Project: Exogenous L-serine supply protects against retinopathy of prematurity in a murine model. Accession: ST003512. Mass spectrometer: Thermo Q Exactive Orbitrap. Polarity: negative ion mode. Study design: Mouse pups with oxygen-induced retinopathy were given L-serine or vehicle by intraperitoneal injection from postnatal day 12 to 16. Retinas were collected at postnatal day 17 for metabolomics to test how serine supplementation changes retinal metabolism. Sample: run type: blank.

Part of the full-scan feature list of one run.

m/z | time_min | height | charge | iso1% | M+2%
90.0085 | 13.93 | 3.1e4 | - | - | -
134.0345 | 13.93 | 2.9e4 | - | - | -
194.9383 | 13.93 | 2.9e4 | - | - | -
175.0612 | 13.93 | 1.9e4 | - | - | -
172.0614 | 13.93 | 1.8e4 | - | - | -
149.0454 | 13.93 | 1.6e4 | - | - | -
121.0393 | 13.93 | 1.4e4 | - | - | -
187.0611 | 13.93 | 1.4e4 | - | - | -
216.0876 | 13.93 | 1.2e4 | - | - | -
117.0192 | 13.93 | 1.1e4 | - | - | -
161.0454 | 13.93 | 9.5e3 | - | - | -
93.0081 | 13.93 | 8.4e3 | - | - | -
212.0928 | 13.93 | 8.3e3 | - | - | -
134.0709 | 13.93 | 8.0e3 | - | - | -
156.0553 | 13.93 | 7.9e3 | - | - | -
174.0771 | 13.93 | 7.6e3 | - | - | -
243.0987 | 13.93 | 7.5e3 | - | - | -
185.0818 | 13.93 | 7.2e3 | - | - | -
203.0923 | 13.93 | 7.1e3 | - | - | -
78.3954 | 13.93 | 6.7e3 | - | - | -
211.0724 | 13.93 | 6.5e3 | - | - | -
142.0395 | 13.93 | 6.3e3 | - | - | -
151.0610 | 13.93 | 5.8e3 | - | - | -
230.9031 | 13.95 | 8.2e3 | - | - | -
165.0767 | 13.97 | 6.0e3 | - | - | -
84.7979 | 13.97 | 5.4e3 | - | - | -
177.9016 | 14.02 | 9.3e3 | - | - | -
214.9380 | 14.02 | 8.5e3 | - | - | -
205.0705 | 14.02 | 7.2e3 | - | - | -
260.1239 | 14.02 | 6.9e3 | - | - | -
218.9094 | 14.02 | 5.4e3 | - | - | -
196.9273 | 14.04 | 2.0e4 | - | - | -
164.0814 | 14.07 | 6.0e3 | - | - | -
134.0458 | 14.09 | 2.4e4 | - | - | -
94.9963 | 14.09 | 2.1e4 | - | - | -
203.0183 | 14.09 | 1.5e4 | - | - | -
133.0585 | 14.09 | 5.7e3 | - | - | -
80.9639 | 14.13 | 3.1e4 | - | - | -
284.0552 | 14.13 | 8.8e3 | - | - | -
84.7982 | 14.13 | 5.8e3 | - | - | -
183.0101 | 14.13 | 5.8e3 | - | - | -
514.1659 | 14.13 | 5.5e3 | - | - | -
172.9150 | 14.16 | 1.2e4 | - | - | -
214.0720 | 14.16 | 8.1e3 | - | - | -
118.9919 | 14.16 | 7.8e3 | - | - | -
137.0342 | 14.16 | 7.4e3 | - | - | -
177.0389 | 14.16 | 5.7e3 | - | - | -
313.1740 | 14.18 | 6.4e3 | - | - | -
147.0284 | 14.20 | 2.2e4 | - | - | -
192.9182 | 14.20 | 1.0e4 | - | - | -
740.1863 | 14.27 | 1.1e4 | - | - | -
274.1397 | 14.27 | 1.0e4 | - | - | -
224.9144 | 14.27 | 9.6e3 | - | - | -
258.9020 | 14.27 | 5.9e3 | - | - | -
341.2050 | 14.30 | 5.4e3 | - | - | -
149.0455 | 14.32 | 1.3e4 | - | - | -
369.5884 | 14.32 | 6.2e3 | - | - | -
152.0451 | 14.32 | 5.6e3 | - | - | -
151.0611 | 14.32 | 5.4e3 | - | - | -
94.9622 | 14.34 | 2.4e4 | - | - | -
293.1781 | 14.34 | 5.4e3 | - | - | -
76.9564 | 14.37 | 6.3e3 | - | - | -
154.9104 | 14.37 | 5.6e3 | - | - | -
337.9047 | 14.41 | 7.7e3 | - | - | -
147.0283 | 14.44 | 1.8e4 | - | - | -
272.8684 | 14.44 | 7.8e3 | - | - | -
240.8885 | 14.46 | 5.7e3 | - | - | -
374.8641 | 14.48 | 5.8e3 | - | - | -
78.3949 | 14.48 | 5.8e3 | - | - | -
95.9842 | 14.50 | 6.8e3 | - | - | -
285.7983 | 14.53 | 5.9e3 | - | - | -
94.9958 | 14.55 | 2.5e4 | - | - | -
164.0338 | 14.55 | 6.6e3 | - | - | -
124.0059 | 14.57 | 2.1e4 | - | - | -
78.3954 | 14.57 | 6.4e3 | - | - | -
256.8944 | 14.62 | 1.5e4 | - | - | -
286.9106 | 14.62 | 7.0e3 | - | - | -
114.9003 | 14.62 | 5.5e3 | - | - | -
94.9625 | 14.66 | 2.4e4 | - | - | -
172.9156 | 14.66 | 2.0e4 | - | - | -
147.0283 | 14.66 | 1.5e4 | - | - | -
334.8717 | 14.66 | 8.1e3 | - | - | -
149.0453 | 14.69 | 7.1e3 | - | - | -
145.0505 | 14.71 | 2.8e4 | - | - | -
163.0611 | 14.71 | 2.1e4 | - | - | -
175.0610 | 14.71 | 9.6e3 | - | - | -
116.9999 | 14.71 | 7.3e3 | - | - | -
90.0085 | 14.73 | 1.5e4 | - | - | -
130.0396 | 14.73 | 1.4e4 | - | - | -
107.0430 | 14.78 | 1.6e4 | - | - | -
149.0452 | 14.78 | 5.9e3 | - | - | -
228.0877 | 14.78 | 5.4e3 | - | - | -
269.5171 | 14.80 | 2.2e4 | - | - | -
484.0476 | 14.80 | 1.3e4 | - | - | -
308.5058 | 14.80 | 8.7e3 | - | - | -
313.1736 | 14.80 | 5.4e3 | - | - | -
131.0348 | 14.83 | 2.9e4 | - | - | -
234.8708 | 14.83 | 2.3e4 | - | - | -
242.8715 | 14.83 | 1.8e4 | - | - | -
94.9629 | 14.83 | 1.8e4 | - | - | -
